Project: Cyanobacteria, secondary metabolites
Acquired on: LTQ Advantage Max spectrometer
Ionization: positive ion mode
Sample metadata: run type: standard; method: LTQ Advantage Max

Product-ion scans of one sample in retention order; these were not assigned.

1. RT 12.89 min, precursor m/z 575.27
tall [30-100%] | 410.1833; 557.3104
medium [10-30%] | 410.9279; 409.4819; 556.5951
short [0-10%] | 543.0996; 539.8296; 538.9689; 454.4716; 521.4744; 505.2316; 459.9684; 462.1693; 458.4666

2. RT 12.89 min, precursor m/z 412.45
tall [30-100%] | 393.9403; 385.0055; 402.9337
medium [10-30%] | 376.2029
short [0-10%] | 395.1897; 392.8562; 380.2222; 338.3569; 299.0137; 301.2373; 367.1025; 381.2518; 325.9160; 383.8803

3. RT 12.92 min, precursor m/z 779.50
tall [30-100%] | 761.4875; 707.3078; 689.2609; 725.2913; 743.3912; 760.7473; 671.4341; 742.7180
medium [10-30%] | 653.3141; 706.6110; 724.5996; 670.7116; 635.5314; 688.4252

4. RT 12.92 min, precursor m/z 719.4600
tall [30-100%] | 701.3524; 629.1764; 665.2917; 647.3201; 683.2189; 611.3366
medium [10-30%] | 593.2550; 700.6377
short [0-10%] | 575.3036; 646.6487; 557.4338; 610.6544

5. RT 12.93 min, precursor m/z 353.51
tall [30-100%] | 335.1584; 235.1604
medium [10-30%] | 336.1836; 195.0972; 253.0966; 317.0413
short [0-10%] | 344.0703; 321.2073; 236.1030; 308.8354; 283.2337; 332.8920

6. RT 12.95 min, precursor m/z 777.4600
tall [30-100%] | 759.2644; 741.2996; 705.3149; 723.3438; 687.1490; 669.1675
medium [10-30%] | 651.3129
short [0-10%] | 633.3660; 615.3027; 517.2789; 632.6268; 760.3781

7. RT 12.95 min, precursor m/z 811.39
tall [30-100%] | 793.4489; 792.4886
medium [10-30%] | 774.4998; 779.4473; 681.3813; 695.5640; 711.5158; 794.7905; 696.8309; 794.1460; 750.9373; 778.6012
short [0-10%] | 698.8038; 704.7792

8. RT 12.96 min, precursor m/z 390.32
tall [30-100%] | 372.1231; 373.1233
medium [10-30%] | 345.8394; 381.8422; 358.0887; 277.0852; 354.4312; 246.9759; 355.2970; 331.2756; 220.1474
short [0-10%] | 330.2901; 347.4300; 245.2244

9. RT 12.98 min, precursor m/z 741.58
tall [30-100%] | 723.5449; 724.5519; 671.5656; 705.3455
medium [10-30%] | 669.3044; 687.2736; 697.6010; 722.8489; 653.5315; 651.3749; 672.6600
short [0-10%] | 704.7156; 698.6843; 679.5772

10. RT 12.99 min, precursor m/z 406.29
tall [30-100%] | 388.2843
medium [10-30%] | 397.1107; 370.1827; 291.1900; 374.1938; 378.2454; 343.3139; 389.3720
short [0-10%] | 331.7402; 390.0611; 318.7620; 334.2942; 337.4048; 263.1307

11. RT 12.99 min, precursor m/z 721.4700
tall [30-100%] | 702.2714; 703.2440; 648.3210; 684.2983; 685.3251; 667.3451; 649.2654; 666.3163; 631.2295; 630.3112
medium [10-30%] | 612.2794; 613.2863; 595.3251; 594.3416

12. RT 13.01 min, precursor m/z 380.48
tall [30-100%] | 353.3390; 362.0518; 344.3528
medium [10-30%] | 362.7887; 336.4036; 318.2340; 327.2635; 322.3533; 331.0795
short [0-10%] | 370.7029; 339.7548; 328.0725; 319.0099; 299.9144

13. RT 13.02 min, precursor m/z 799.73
tall [30-100%] | 781.5631; 782.6333
medium [10-30%] | 629.6599; 763.5594
short [0-10%] | 764.7408; 409.6611; 671.5096; 711.6604; 673.5611; 655.5153; 755.6667; 737.5612; 551.4547; 367.3671

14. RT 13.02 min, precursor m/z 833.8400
tall [30-100%] | 815.6595; 816.5842; 801.5712
medium [10-30%] | 703.6165; 797.4910; 802.7704; 814.8813; 629.5262; 715.5714
short [0-10%] | 701.6697; 702.5613; 798.4495; 615.4141; 411.2459

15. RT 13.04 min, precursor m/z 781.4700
tall [30-100%] | 763.2517; 745.2765; 727.3464; 709.4202; 691.4235; 673.2981; 655.3723
medium [10-30%] | 708.6343; 762.1218; 637.4836; 744.4421; 690.7556; 726.5405; 672.6183

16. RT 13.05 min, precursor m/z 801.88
tall [30-100%] | 783.6541; 784.6089; 757.6687
medium [10-30%] | 765.6306; 758.7019
short [0-10%] | 766.7026; 739.6517; 673.6392; 629.6425; 721.7548; 671.6027; 740.7545

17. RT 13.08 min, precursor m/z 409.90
tall [30-100%] | 391.4161; 400.3259; 382.4562
medium [10-30%] | 335.3833
short [0-10%] | 373.4225

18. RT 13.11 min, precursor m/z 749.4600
tall [30-100%] | 731.2782; 713.2297; 695.3478; 677.2319; 659.2195; 641.2146
medium [10-30%] | 623.4208; 730.6696
short [0-10%] | 605.5859; 587.3973; 311.1554; 561.2634; 353.2139

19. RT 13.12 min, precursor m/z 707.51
tall [30-100%] | 689.1888; 671.2081; 635.3127; 617.2960; 653.3477; 599.1974
medium [10-30%] | 581.3248
short [0-10%] | 563.2901; 557.1973; 652.5698; 634.7017; 580.6669; 545.5432

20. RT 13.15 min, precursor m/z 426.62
tall [30-100%] | 408.2904; 398.9928; 416.9822
medium [10-30%] | 399.8053; 390.3269; 417.9022
short [0-10%] | 400.7109; 381.0149; 394.3416; 409.4621; 343.1546; 353.2267; 344.3243; 218.9650

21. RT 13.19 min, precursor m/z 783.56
tall [30-100%] | 765.4929; 747.4380; 655.5623; 766.6578; 729.4617; 764.4274
medium [10-30%] | 711.4304; 675.3427; 656.5058; 637.4327; 748.6626; 693.3922; 740.7246; 710.5743

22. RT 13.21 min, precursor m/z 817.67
tall [30-100%] | 799.5846; 299.1523; 800.5646
medium [10-30%] | 781.5300; 296.8896; 395.3162; 383.2257
short [0-10%] | 782.6073; 685.5282; 669.4337; 773.5896; 315.7987; 300.2064; 798.6034

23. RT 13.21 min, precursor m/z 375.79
tall [30-100%] | 357.1803
medium [10-30%] | 358.1432; 305.2214; 259.0737
short [0-10%] | 343.2982; 219.1956; 277.2407; 347.1737; 344.3773; 316.1666; 209.0279; 167.1403; 339.6666; 338.9968

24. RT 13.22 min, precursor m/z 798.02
tall [30-100%] | 779.5444; 780.6163
medium [10-30%] | 753.6351; 761.5251; 525.4366; 671.5444
short [0-10%] | 409.1593; 697.6576; 762.7755; 653.6503; 754.6565; 725.3699; 739.6384; 735.6311

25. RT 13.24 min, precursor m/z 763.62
tall [30-100%] | 745.3129; 673.3588; 691.3311; 727.3121; 709.4070; 655.3135; 744.5673
medium [10-30%] | 690.5451; 726.6261; 637.3549; 708.6091; 672.2311
short [0-10%] | 619.4307; 601.4093

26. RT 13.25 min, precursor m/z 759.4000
tall [30-100%] | 741.5565; 740.6029; 723.3395; 742.6063
medium [10-30%] | 687.3666; 705.4186; 669.3453; 722.3505; 704.3701
short [0-10%] | 668.3306; 686.4166; 651.3832; 714.6125; 633.1520

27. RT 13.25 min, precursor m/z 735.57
tall [30-100%] | 717.3616; 699.2885; 663.3743; 681.2783; 645.2191; 627.2766; 716.7261
medium [10-30%] | 609.2872; 591.3859; 698.6675
short [0-10%] | 680.6455; 573.4906; 626.6659; 662.7114

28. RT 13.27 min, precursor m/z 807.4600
tall [30-100%] | 789.4408; 753.2318; 717.3087; 735.2635; 771.4276; 699.2324; 788.8167
medium [10-30%] | 681.2697; 663.4722; 770.7379
short [0-10%] | 645.4446; 773.7592; 440.1943; 423.4099

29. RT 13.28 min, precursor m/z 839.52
tall [30-100%] | 820.9443; 779.6013; 822.3467; 802.9919
medium [10-30%] | 821.6619; 806.6990; 780.6211; 823.9669; 795.1919; 781.4408; 731.5680; 800.4530; 460.0811; 713.5723

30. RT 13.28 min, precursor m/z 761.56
tall [30-100%] | 743.1172; 689.2943; 725.3052; 671.3508; 707.3551; 653.2310
medium [10-30%] | 706.7538; 724.5405; 688.6591; 635.2663; 742.1906
short [0-10%] | 670.5848; 617.4512; 309.2224
